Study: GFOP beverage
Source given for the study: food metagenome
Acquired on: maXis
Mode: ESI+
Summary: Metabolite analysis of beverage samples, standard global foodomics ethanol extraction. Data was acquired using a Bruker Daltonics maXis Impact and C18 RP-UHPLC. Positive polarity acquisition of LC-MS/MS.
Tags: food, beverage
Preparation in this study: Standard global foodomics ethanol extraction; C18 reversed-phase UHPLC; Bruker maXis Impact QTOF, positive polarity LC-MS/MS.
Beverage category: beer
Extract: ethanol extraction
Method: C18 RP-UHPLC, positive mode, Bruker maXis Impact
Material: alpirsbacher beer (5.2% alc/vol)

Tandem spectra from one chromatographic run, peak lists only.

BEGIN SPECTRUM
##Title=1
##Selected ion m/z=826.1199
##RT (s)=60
mz|RA
188.0717|27
205.0987|13
622.0285|100
623.0322|13
END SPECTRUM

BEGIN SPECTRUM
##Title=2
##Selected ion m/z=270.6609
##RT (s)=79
mz|RA
110.0723|100
131.0020|15
136.0768|24
149.0132|20
166.0613|9
167.0248|12
187.1453|9
209.1064|14
220.1105|7
227.1170|29
END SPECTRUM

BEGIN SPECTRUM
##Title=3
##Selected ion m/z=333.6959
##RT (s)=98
mz|RA
84.0817|7
105.0353|30
129.1023|13
131.0045|5
149.0132|7
149.0603|100
150.0648|12
315.2022|5
END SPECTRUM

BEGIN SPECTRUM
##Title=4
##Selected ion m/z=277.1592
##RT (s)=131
mz|RA
86.0970|12
110.0725|100
111.0733|9
143.1184|18
166.0613|6
181.1106|5
207.0869|13
223.1555|4
253.0978|7
END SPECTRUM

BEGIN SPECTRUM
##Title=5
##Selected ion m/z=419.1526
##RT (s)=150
mz|RA
86.0991|8
130.0514|5
131.0047|5
149.0131|9
167.0246|6
169.1360|5
275.1020|5
357.1537|18
359.1308|7
419.1544|100
END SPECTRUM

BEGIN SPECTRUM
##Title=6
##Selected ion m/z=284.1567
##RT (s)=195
mz|RA
147.1238|57
173.1044|19
207.0822|28
219.0822|23
235.0772|51
237.0923|25
247.0761|31
263.0711|100
264.0751|17
265.0864|70
END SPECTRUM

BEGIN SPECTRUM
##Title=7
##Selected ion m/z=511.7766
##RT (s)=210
mz|RA
70.0684|12
153.1029|85
183.1516|25
201.1066|100
211.1468|10
229.1019|48
237.1361|23
300.1384|19
324.1667|12
496.2501|17
END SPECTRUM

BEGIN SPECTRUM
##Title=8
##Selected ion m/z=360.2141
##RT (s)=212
mz|RA
86.0980|21
120.0834|14
132.1012|6
141.1034|24
156.1018|36
157.1078|8
183.1138|9
201.1244|100
295.0969|6
321.0732|6
END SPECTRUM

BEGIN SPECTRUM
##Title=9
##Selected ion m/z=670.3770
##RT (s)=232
mz|RA
155.0833|16
201.1281|14
212.1029|11
229.1183|22
247.1430|11
343.1989|100
344.2041|15
442.2657|12
622.0312|40
623.0370|11
END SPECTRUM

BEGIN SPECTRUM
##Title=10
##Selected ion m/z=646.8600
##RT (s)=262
mz|RA
333.0642|100
334.0669|42
335.0622|20
337.1049|21
END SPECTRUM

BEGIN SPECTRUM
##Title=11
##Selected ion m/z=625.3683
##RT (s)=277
mz|RA
228.1350|8
477.9893|5
540.0061|13
558.0168|5
622.0294|100
623.0324|27
END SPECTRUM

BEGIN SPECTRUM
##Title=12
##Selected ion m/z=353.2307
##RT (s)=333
mz|RA
179.0351|100
180.0337|4
229.0721|4
299.0890|7
353.2298|71
END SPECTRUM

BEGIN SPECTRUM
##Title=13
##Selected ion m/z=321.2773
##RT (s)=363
mz|RA
127.0733|4
209.1517|100
210.1531|14
321.2772|15
END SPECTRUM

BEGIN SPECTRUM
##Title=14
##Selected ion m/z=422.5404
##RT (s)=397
mz|RA
131.0018|90
149.0119|100
167.0231|77
307.4836|21
317.4936|44
327.4957|29
END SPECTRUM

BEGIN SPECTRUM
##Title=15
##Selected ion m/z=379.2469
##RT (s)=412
mz|RA
149.0167|5
319.2268|19
379.2465|100
END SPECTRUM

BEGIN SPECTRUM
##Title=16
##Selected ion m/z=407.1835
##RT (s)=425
mz|RA
269.0444|16
407.1837|100
END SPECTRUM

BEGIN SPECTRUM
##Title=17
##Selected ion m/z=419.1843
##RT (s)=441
mz|RA
131.0028|13
141.0899|5
146.9815|12
149.0125|21
167.0252|6
221.0565|10
321.1495|22
419.1845|100
END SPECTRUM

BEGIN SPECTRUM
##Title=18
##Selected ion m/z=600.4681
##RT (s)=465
mz|RA
89.0615|34
133.0867|100
134.0943|5
177.1134|36
178.1161|6
221.1390|8
371.2272|7
415.2525|45
416.2677|7
600.4680|8
END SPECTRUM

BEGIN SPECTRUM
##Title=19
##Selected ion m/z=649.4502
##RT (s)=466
mz|RA
197.9381|5
337.1046|49
338.1081|7
649.4498|100
END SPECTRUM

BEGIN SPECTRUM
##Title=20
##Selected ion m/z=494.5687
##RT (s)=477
mz|RA
447.2932|4
494.5676|100
END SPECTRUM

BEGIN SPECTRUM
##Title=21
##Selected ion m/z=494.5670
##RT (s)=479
mz|RA
494.5673|100
END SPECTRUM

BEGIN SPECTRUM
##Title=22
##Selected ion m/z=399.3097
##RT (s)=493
mz|RA
174.9939|4
175.0160|21
219.0650|8
231.0752|4
399.3100|100
END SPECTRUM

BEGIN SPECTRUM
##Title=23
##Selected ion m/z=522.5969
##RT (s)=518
mz|RA
270.3178|7
522.5977|100
END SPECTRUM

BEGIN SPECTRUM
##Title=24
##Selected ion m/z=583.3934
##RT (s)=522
mz|RA
389.2574|7
563.3792|4
583.3929|100
END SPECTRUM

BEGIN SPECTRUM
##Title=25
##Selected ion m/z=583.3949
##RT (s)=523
mz|RA
505.3326|6
583.3919|100
END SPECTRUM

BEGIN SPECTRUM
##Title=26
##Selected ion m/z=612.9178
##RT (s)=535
mz|RA
389.2539|6
609.4141|6
612.9169|100
END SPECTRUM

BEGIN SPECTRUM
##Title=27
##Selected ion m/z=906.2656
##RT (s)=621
mz|RA
225.0440|24
239.0956|75
299.0621|55
355.0711|88
356.0732|41
359.0290|55
360.0294|24
429.0896|100
430.0912|33
431.0904|26
END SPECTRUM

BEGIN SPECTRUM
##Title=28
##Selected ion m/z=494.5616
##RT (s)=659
mz|RA
85.1025|1
242.2492|4
242.2827|2
243.2536|1
256.2624|2
270.2802|4
270.3190|2
271.2836|1
336.8047|1
494.5607|100
END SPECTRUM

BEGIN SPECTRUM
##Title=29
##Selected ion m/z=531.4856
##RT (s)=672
mz|RA
190.9044|4
191.9043|4
203.0539|18
365.1063|48
366.1052|5
381.7980|3
426.7979|3
531.4850|100
END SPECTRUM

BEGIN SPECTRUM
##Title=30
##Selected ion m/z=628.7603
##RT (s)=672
mz|RA
190.9020|22
365.1064|26
628.7572|100
END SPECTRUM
